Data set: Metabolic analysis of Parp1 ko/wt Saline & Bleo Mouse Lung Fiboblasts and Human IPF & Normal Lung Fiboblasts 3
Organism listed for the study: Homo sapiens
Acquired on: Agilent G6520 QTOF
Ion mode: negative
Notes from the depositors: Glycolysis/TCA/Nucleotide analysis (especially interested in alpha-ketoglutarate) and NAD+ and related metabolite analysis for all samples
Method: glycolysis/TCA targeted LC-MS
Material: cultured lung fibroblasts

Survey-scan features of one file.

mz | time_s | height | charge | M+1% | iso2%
242.178 | 21 | 1.1e3 | - | - | -
1008.001 | 50 | 1.3e3 | - | - | -
345.086 | 50 | 1.2e3 | - | - | -
253.215 | 54 | 1.3e3 | - | - | -
121.032 | 62 | 1.5e3 | - | - | -
248.042 | 73 | 1.9e3 | - | - | -
210.931 | 74 | 1.1e3 | - | - | -
755.983 | 76 | 1.9e3 | 1 | 23 | -
208.934 | 79 | 1.7e3 | - | - | -
208.071 | 81 | 1.5e3 | - | - | -
253.218 | 89 | 1.3e3 | - | - | -
284.266 | 90 | 1.7e3 | - | - | -
896.015 | 93 | 1.0e4 | 1 | 24 | -
807.988 | 93 | 2.6e3 | - | - | -
935.964 | 93 | 1.8e3 | - | - | -
603.956 | 93 | 1.7e3 | - | - | -
1046.001 | 93 | 1.7e3 | - | - | -
150.933 | 93 | 1.6e3 | - | - | -
999.022 | 93 | 1.6e3 | - | - | -
481.962 | 93 | 1.5e3 | - | - | -
1176.233 | 93 | 1.5e3 | - | - | -
223.023 | 93 | 1.2e3 | - | - | -
840.003 | 93 | 1.2e3 | - | - | -
305.018 | 93 | 1.2e3 | - | - | -
305.246 | 93 | 1.1e3 | - | - | -
116.971 | 94 | 1.4e3 | - | - | -
242.176 | 99 | 4.2e3 | - | - | -
417.320 | 99 | 2.7e3 | 1 | 35 | -
402.313 | 99 | 1.9e3 | 1 | 32 | 64
393.273 | 99 | 1.3e3 | - | - | -
1008.011 | 99 | 1.2e3 | - | - | -
176.988 | 99 | 1.1e3 | - | - | -
426.356 | 100 | 2.5e3 | 1 | 32 | -
281.246 | 100 | 1.6e3 | - | - | -
263.053 | 100 | 1.4e3 | - | - | -
409.309 | 100 | 1.3e3 | 1 | 39 | -
437.302 | 100 | 1.2e3 | - | - | -
253.216 | 101 | 1.2e3 | - | - | -
176.045 | 105 | 2.2e3 | - | - | -
345.088 | 106 | 1.6e3 | - | - | -
248.043 | 107 | 2.3e3 | - | - | -
325.014 | 107 | 1.1e3 | - | - | -
1062.018 | 108 | 1.8e3 | 1 | 31 | -
208.934 | 109 | 2.7e3 | - | - | -
274.051 | 109 | 2.1e3 | 1 | 17 | -
210.931 | 110 | 1.3e3 | - | - | -
208.070 | 112 | 1.2e3 | - | - | -
421.154 | 114 | 1.4e3 | - | - | -
470.254 | 114 | 1.2e3 | - | - | -
571.496 | 115 | 1.8e3 | 1 | 47 | 46
703.563 | 115 | 1.5e3 | - | - | -
197.807 | 115 | 1.2e3 | - | - | -
402.313 | 116 | 3.4e3 | - | - | -
284.266 | 116 | 1.6e3 | - | - | -
194.908 | 116 | 1.1e3 | - | - | -
599.527 | 117 | 3.4e3 | 1 | 50 | 42
439.296 | 117 | 1.3e3 | - | - | -
627.556 | 119 | 1.7e3 | 1 | 42 | -
418.325 | 120 | 1.8e3 | - | - | -
404.306 | 120 | 1.8e3 | - | - | -
171.101 | 120 | 1.1e3 | - | - | -
393.276 | 122 | 2.7e3 | - | - | -
427.358 | 123 | 1.9e3 | - | - | -
403.315 | 123 | 1.3e3 | - | - | -
984.009 | 124 | 1.3e3 | - | - | -
299.017 | 126 | 1.1e3 | - | - | -
366.335 | 127 | 1.6e3 | 1 | 35 | -
121.031 | 127 | 1.4e3 | - | - | -
426.357 | 128 | 6.7e3 | 1 | 31 | -
337.329 | 128 | 1.9e3 | - | - | -
193.052 | 129 | 1.3e3 | - | - | -
585.342 | 131 | 1.2e3 | - | - | -
157.122 | 132 | 6.8e3 | 1 | 13 | -
221.154 | 132 | 1.9e3 | - | - | -
284.267 | 132 | 1.7e3 | - | - | -
351.230 | 132 | 1.2e3 | - | - | -
205.159 | 133 | 1.7e3 | - | - | -
59.014 | 134 | 5.4e3 | - | - | -
336.326 | 135 | 7.4e3 | - | - | -
372.302 | 135 | 1.4e3 | - | - | -
623.571 | 135 | 1.3e3 | 1 | 43 | -
253.087 | 135 | 1.1e3 | - | - | -
389.290 | 135 | 1.1e3 | - | - | -
239.059 | 136 | 2.7e4 | 1 | 24 | 13
165.040 | 136 | 2.0e4 | - | - | -
313.077 | 136 | 1.9e4 | - | - | -
242.175 | 136 | 8.5e3 | 1 | 18 | -
417.320 | 136 | 6.2e3 | 1 | 33 | -
297.046 | 136 | 5.4e3 | 1 | 32 | -
149.009 | 136 | 4.7e3 | - | - | -
371.064 | 136 | 1.8e3 | - | - | -
461.345 | 136 | 1.6e3 | - | - | -
171.102 | 136 | 1.3e3 | - | - | -
171.137 | 138 | 1.8e3 | - | - | -
223.027 | 139 | 1.9e4 | 1 | 20 | -
314.078 | 139 | 5.3e3 | - | - | -
167.037 | 139 | 1.7e3 | - | - | -
91.021 | 140 | 3.4e3 | - | - | -
166.041 | 140 | 3.2e3 | - | - | -
315.077 | 140 | 3.2e3 | - | - | -
